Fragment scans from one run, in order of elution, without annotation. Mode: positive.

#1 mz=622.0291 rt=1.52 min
strong (>30%): 622.035
medium (5-30%): 413.991 289.944 540.004 274.942 477.976 393.973 267.944 333.958 329.961 410.073 206.969 243.939 573.058

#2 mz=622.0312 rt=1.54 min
strong (>30%): 622.032
medium (5-30%): 245.942 248.925 274.933 309.952 241.125 411.966 287.940 352.942 359.933 477.997 548.532 105.032 118.090

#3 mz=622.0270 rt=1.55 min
strong (>30%): 622.025
medium (5-30%): 245.934 540.006 347.971 558.013 390.971 355.951 248.928 339.040 558.066 289.912 445.006 449.010 329.935

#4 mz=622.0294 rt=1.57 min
strong (>30%): 622.030
medium (5-30%): 145.027 206.976 351.968 486.995 151.107 243.940 478.001 297.180 329.967 312.920 468.182 212.914 330.984

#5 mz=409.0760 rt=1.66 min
strong (>30%): 409.080 177.059 233.030 199.037
medium (5-30%): 145.034 178.059 179.043 267.007 206.991 259.128 367.004 156.102 142.032 158.073

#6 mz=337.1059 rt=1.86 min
strong (>30%): 337.107
medium (5-30%): 177.059 286.087 115.978 286.056 330.107 301.221 331.036 145.038 193.144 131.090 304.089 171.120 147.040

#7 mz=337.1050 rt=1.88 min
strong (>30%): 337.106
medium (5-30%): 127.042 145.015 187.021 312.979 277.990 211.031 335.188 194.999 250.094 329.181 223.005 136.933 233.011

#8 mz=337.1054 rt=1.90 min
strong (>30%): 337.105
medium (5-30%): 177.056 218.881 271.029 281.046 85.068 335.161 253.981 262.150 276.102 127.039 155.024 178.047 273.032

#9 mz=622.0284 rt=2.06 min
strong (>30%): 622.032
medium (5-30%): 313.072 317.062 540.028 325.108 196.980 551.037 571.052 341.104 227.925 560.592 338.051 328.012 223.032

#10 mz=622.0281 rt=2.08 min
strong (>30%): 622.030
medium (5-30%): 455.993 459.055 471.093 456.381 494.008 126.964 318.072 343.081 229.931 540.023 219.022 511.945 244.924

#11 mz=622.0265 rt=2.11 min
strong (>30%): 622.029
medium (5-30%): 558.009 269.930 317.060 210.916 267.950 421.496 540.052 290.941 364.950 167.091 288.948 193.092 540.985

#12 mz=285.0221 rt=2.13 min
strong (>30%): 156.012 285.025
medium (5-30%): 157.013 207.065 136.074 239.996 171.090 177.051 219.054 178.048 204.035
weak (<5%): 129.070 250.049 139.113

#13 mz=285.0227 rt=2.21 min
strong (>30%): 156.013 285.023
medium (5-30%): 108.044 157.016 130.018

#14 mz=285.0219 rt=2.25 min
strong (>30%): 156.012 285.023
medium (5-30%): 108.045 158.008

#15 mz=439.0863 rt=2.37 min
strong (>30%): 439.085
medium (5-30%): 426.287 227.065 363.074 207.066 355.953 436.153 105.033 266.008 111.035 393.230 249.079 327.404 408.083

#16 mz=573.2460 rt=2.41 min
strong (>30%): 573.242
medium (5-30%): 571.108 205.135 187.046 353.137 207.056 306.240 285.208 339.180 551.941
weak (<5%): 105.033 356.999 147.038 191.076

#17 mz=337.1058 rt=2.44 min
strong (>30%): 337.103
medium (5-30%): 177.056 234.999 299.871 171.126 202.013 326.206 125.038 232.048 300.984 117.053 205.160 268.034 316.171

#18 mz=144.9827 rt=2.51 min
strong (>30%): 121.967 144.985 131.965
medium (5-30%): 123.964 133.964 122.971 132.962 99.126
weak (<5%): 133.927

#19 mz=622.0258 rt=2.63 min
strong (>30%): 622.030 317.065
medium (5-30%): 207.061 287.956 477.994 540.010 318.046 129.063 319.068 229.052 433.120 460.005 130.973 229.944

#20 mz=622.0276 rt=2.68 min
strong (>30%): 622.028
medium (5-30%): 317.071 318.070 455.987 479.117 302.042 335.155 204.973 212.913 93.072 274.025 557.980 395.018 310.017

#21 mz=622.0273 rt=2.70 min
strong (>30%): 622.031
medium (5-30%): 287.944 317.058 479.110 540.013 465.155 130.097 455.988 559.731 205.110 414.961 245.039 317.096 170.981

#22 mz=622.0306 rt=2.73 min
strong (>30%): 622.034
medium (5-30%): 303.089 246.922 393.969 109.027 513.068 317.068 620.163 540.043 245.048 285.951 438.426 245.939 204.976

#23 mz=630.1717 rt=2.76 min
strong (>30%): 303.086 476.121
medium (5-30%): 177.056 147.067 304.088 359.040 465.169 153.021 431.142 263.058 216.986 316.064 341.029 377.052

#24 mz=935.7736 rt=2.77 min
strong (>30%): 303.088 667.157 377.060
medium (5-30%): 630.174 359.044 630.674 304.091 153.022 341.037 465.149 449.151 476.117 521.096 431.148

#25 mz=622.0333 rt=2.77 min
strong (>30%): 622.029
medium (5-30%): 540.013 177.058 267.948 269.940 184.971 382.994 233.018 237.073 373.968 289.944 229.155 318.069 351.964

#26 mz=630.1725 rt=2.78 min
strong (>30%): 303.088 476.118 153.018
medium (5-30%): 630.167 177.055 304.092 465.138 449.151 377.060 85.030 341.047 359.045 203.027 479.138

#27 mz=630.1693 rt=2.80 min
strong (>30%): 303.089
medium (5-30%): 449.148 476.115 630.169 301.072 331.092 377.057 175.036 153.034 215.018 195.035 465.162 205.051 269.035

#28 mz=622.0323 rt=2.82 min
strong (>30%): 622.032
medium (5-30%): 253.037 525.079 225.170 274.054 531.230 185.028 289.987 540.013 105.035 129.098 287.957 232.924 259.077

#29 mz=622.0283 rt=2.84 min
strong (>30%): 622.029
medium (5-30%): 393.977 317.072 289.947 331.955 352.951 227.928 561.628 405.470 268.930 250.907 254.925 355.014 558.021

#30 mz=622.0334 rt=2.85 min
strong (>30%): 622.033
medium (5-30%): 177.055 317.067 329.962 477.991 287.949 455.985 147.047 248.994 265.103 312.851 451.449 618.746 429.128

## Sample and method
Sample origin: Citrus sinensis
MS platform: maXis 4G
Strain: Valencia orange
Extract: ethanol
Material: leaf
Data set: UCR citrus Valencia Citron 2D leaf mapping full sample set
